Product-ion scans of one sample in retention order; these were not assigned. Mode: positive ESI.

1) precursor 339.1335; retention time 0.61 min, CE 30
52.0213 1.4
59.0610 1.5
92.1031 2.0
339.1329 100.0

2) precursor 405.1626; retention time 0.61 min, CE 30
323.1591 100.0
363.1519 3.0

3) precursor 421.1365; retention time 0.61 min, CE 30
92.1029 2.0
142.9476 5.8
323.1597 10.2
339.1331 100.0
361.1131 6.8

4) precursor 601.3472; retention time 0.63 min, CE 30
323.1590 100.0

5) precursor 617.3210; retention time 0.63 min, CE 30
92.1047 2.7
339.1331 100.0

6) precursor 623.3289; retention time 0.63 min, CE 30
323.1591 100.0
363.1505 3.6
623.3298 8.8

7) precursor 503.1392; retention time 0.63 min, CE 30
71.1002 3.2
79.0187 3.9
164.9304 5.9
323.1594 33.1
339.0954 5.0
339.1335 100.0
349.3965 3.6
448.7265 4.0

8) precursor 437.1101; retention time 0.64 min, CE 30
79.0630 3.6
158.9220 5.3
212.2714 4.3
244.8697 4.8
335.1518 20.9
339.1323 14.7
355.1067 100.0
367.2192 4.1
377.0887 6.9

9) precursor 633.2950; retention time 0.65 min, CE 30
78.7845 12.4
84.2817 12.2
92.1006 16.3
116.3158 16.1
134.4255 15.6
203.4885 16.5
226.6840 13.6
273.5605 15.0
355.1072 100.0

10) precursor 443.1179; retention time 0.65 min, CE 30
71.0454 4.8
92.1011 14.1
131.9195 6.3
164.9299 100.0
198.1661 5.8
337.1870 7.3
355.1969 16.8
361.1150 7.2
401.1793 20.5

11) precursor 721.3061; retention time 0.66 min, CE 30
65.8981 14.9
92.1001 17.7
92.1050 29.7
113.1116 16.7
339.1329 100.0

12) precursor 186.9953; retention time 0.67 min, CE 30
98.9845 3.5
104.9927 100.0

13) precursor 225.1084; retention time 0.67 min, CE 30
82.9987 2.7
92.1018 4.3
92.1070 2.8
101.0085 15.6
104.9927 3.1
105.0546 2.4
119.0191 59.5
124.0245 9.7
137.0294 16.2
142.0349 100.0
143.0571 2.4
160.0453 25.4
161.0658 37.8
164.9301 3.4
165.0508 4.4
179.0765 16.8
184.0818 3.3
201.8341 2.3

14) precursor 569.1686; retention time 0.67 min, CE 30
138.0395 8.3
213.1158 8.0
224.7672 8.7
254.2757 8.9
295.1812 8.3
323.1592 100.0
405.1628 14.3

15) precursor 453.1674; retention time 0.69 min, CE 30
59.0612 15.7
92.1025 15.0
174.1535 6.6
426.0121 7.2
453.1645 100.0

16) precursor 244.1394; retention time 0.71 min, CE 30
59.8919 2.6
101.0088 17.2
119.0191 100.0
123.1099 3.4
124.0248 6.9
137.0294 24.6
142.0349 56.1
143.0553 5.7
148.9921 2.9
160.0450 15.5
161.0295 3.5
161.0658 89.8
179.0764 42.8
184.0817 6.2
203.0527 12.6

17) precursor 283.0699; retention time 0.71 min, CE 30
57.0707 3.2
92.1011 6.2
104.9922 3.3
107.0494 18.3
149.0597 10.6
180.9669 3.5
283.0697 100.0

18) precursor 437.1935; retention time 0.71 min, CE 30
92.1032 11.8
183.1852 6.5
202.1350 7.0
209.1162 8.6
243.2304 5.8
334.1508 5.9
355.1060 8.6
437.1918 100.0

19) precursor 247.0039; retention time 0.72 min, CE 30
82.9456 23.5
95.8834 8.3
104.9926 100.0
164.9304 10.3
175.1147 9.7
220.2758 7.7

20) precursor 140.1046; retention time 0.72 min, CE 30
56.9657 6.4
57.9359 6.8
74.0972 44.4
97.0503 7.4
98.9757 100.0
98.9846 29.3
111.0659 13.1
112.0751 9.8
114.0889 6.6
116.9725 44.7
116.9861 63.7
134.9964 26.9
140.1051 44.7

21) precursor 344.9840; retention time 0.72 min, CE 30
103.4210 12.5
104.9928 100.0
108.6114 12.4
152.5508 11.9
262.9815 25.4
327.5759 11.0

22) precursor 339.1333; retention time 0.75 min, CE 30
61.5118 16.9
67.7723 18.1
73.6993 20.8
92.1007 21.0
150.6611 23.1
170.4716 21.3
339.1329 100.0

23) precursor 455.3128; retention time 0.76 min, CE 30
59.0612 100.0
76.9295 4.5
92.1034 4.8
151.9870 4.7

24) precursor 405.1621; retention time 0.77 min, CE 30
53.9420 7.7
92.1005 12.7
92.1053 15.9
323.1581 100.0

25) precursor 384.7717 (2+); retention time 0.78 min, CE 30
57.2538 14.9
65.1776 13.6
72.1052 15.7
76.9853 14.2
92.1047 37.1
101.7635 16.5
102.0919 100.0
116.4048 16.2
123.1173 19.8
125.9980 15.5
130.2880 15.6
134.8174 17.2
134.8299 17.2
150.0378 15.5
158.7188 17.9
184.1690 18.6
196.4729 16.8
202.1067 15.7
240.6642 16.4
307.0616 17.6
376.6552 17.4
384.7709 42.9
559.5551 19.4
585.3829 26.3

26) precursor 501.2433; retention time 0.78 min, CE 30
53.0171 14.3
58.9002 15.3
92.1014 22.7
419.2397 100.0

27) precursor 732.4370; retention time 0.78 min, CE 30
142.1507 62.6
147.0477 100.0
216.8307 59.4
240.9688 60.7

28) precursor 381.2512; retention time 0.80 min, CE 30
65.0645 12.6
92.1029 32.3
97.9182 14.9
140.0561 13.0
142.0264 24.9
183.1981 15.8
186.1407 14.3
240.2326 27.6
283.2927 14.1
323.2454 29.1
381.2492 100.0

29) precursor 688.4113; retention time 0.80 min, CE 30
53.9720 30.9
97.0934 33.2
147.0473 100.0
267.3080 39.7

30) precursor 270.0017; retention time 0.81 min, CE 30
84.8991 15.3
104.9929 100.0
105.9958 35.7
143.9047 18.3
192.9176 13.9
233.9228 16.8

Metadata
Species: Homo sapiens
Mass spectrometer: Thermo Q Exactive Orbitrap
This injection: method: lipidomics, positive mode; extract: MeOH:MeCN:H2O (5:3:2); material: cultured CD34+-derived reticulocytes
Study: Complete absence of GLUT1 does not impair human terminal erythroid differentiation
